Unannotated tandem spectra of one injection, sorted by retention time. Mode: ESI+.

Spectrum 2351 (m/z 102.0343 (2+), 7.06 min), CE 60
56.050	5
56.966	97
58.066	100
58.505	2
60.045	20
61.040	19
61.049	5
67.511	27
74.061	5
74.097	14
76.516	22
79.019	24
84.081	4
88.024	17

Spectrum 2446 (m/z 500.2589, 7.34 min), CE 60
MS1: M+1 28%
107.967	100
415.281	19
437.262	9

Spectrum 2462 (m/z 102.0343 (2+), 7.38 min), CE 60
56.050	5
56.966	60
58.066	100
60.045	26
61.040	22
61.049	8
67.511	20
72.081	2
74.061	5
74.097	18
76.516	15
79.018	14
84.082	3
88.024	14

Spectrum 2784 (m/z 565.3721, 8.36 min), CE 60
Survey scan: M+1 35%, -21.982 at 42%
71.019	1
71.035	1
72.894	1
201.967	1
331.723	1
434.280	2
448.519	1
547.366	2
565.372	100

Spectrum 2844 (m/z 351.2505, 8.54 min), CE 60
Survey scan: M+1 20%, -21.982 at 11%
56.939	3
67.055	4
73.980	3
74.969	3
81.071	6
91.055	5
93.070	3
105.070	4
192.212	3
351.250	100

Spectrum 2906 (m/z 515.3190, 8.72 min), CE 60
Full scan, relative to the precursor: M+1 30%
59.050	9
79.055	7
81.071	7
84.082	6
91.055	7
93.070	8
104.870	6
105.070	14
146.096	8
155.911	8
160.839	6
515.317	100

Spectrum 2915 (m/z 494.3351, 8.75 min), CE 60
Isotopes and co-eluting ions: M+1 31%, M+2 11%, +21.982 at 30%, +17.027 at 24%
58.983	8
81.071	9
87.099	9
93.071	10
95.086	11
98.985	18
268.205	9
340.795	10
494.335	100

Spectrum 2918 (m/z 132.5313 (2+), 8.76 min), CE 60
59.931	9
88.005	14
89.003	100
89.504	7
90.001	5
91.055	5
97.010	12
97.512	7
98.008	85
98.509	6
99.006	7
100.510	34
105.070	6
107.013	6
109.516	11
112.018	5
115.964	15
117.960	73
118.968	27
119.957	5
135.970	24
140.975	5

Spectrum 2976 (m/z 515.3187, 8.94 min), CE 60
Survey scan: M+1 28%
76.985	3
79.055	4
87.045	3
91.055	3
119.085	3
160.118	3
515.318	100

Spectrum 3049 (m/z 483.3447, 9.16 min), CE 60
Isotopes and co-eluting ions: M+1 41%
54.051	1
59.050	2
79.055	1
87.044	2
333.091	1
389.668	2
483.345	100

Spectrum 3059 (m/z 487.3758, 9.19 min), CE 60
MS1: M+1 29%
55.055	10
67.055	10
73.945	7
91.055	11
93.070	9
105.070	7
106.065	9
413.926	9
487.382	100

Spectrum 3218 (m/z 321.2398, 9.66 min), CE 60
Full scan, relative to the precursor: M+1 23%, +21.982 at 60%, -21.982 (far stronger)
55.055	10
57.071	8
64.037	7
67.055	14
69.071	10
79.055	7
81.070	18
93.071	13
95.086	8
98.061	7
105.070	10
131.085	9
218.043	7
293.079	7
321.239	100

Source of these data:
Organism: Rattus norvegicus
MS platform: Thermo Q Exactive Orbitrap
Treatment: Rhododendron molle extract
Time: 2 weeks
Dose: 0.315 g/kg body weight
Health: CCl4-induced liver fibrosis
Material: feces
This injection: concentration: 0.315g/kg (body weight)
Dataset: Bashaga Mongolian medicine anti-liver based on ' intestinal flora-tryptophan metabolism-liver axis ' Study on the mechanism of fiber action
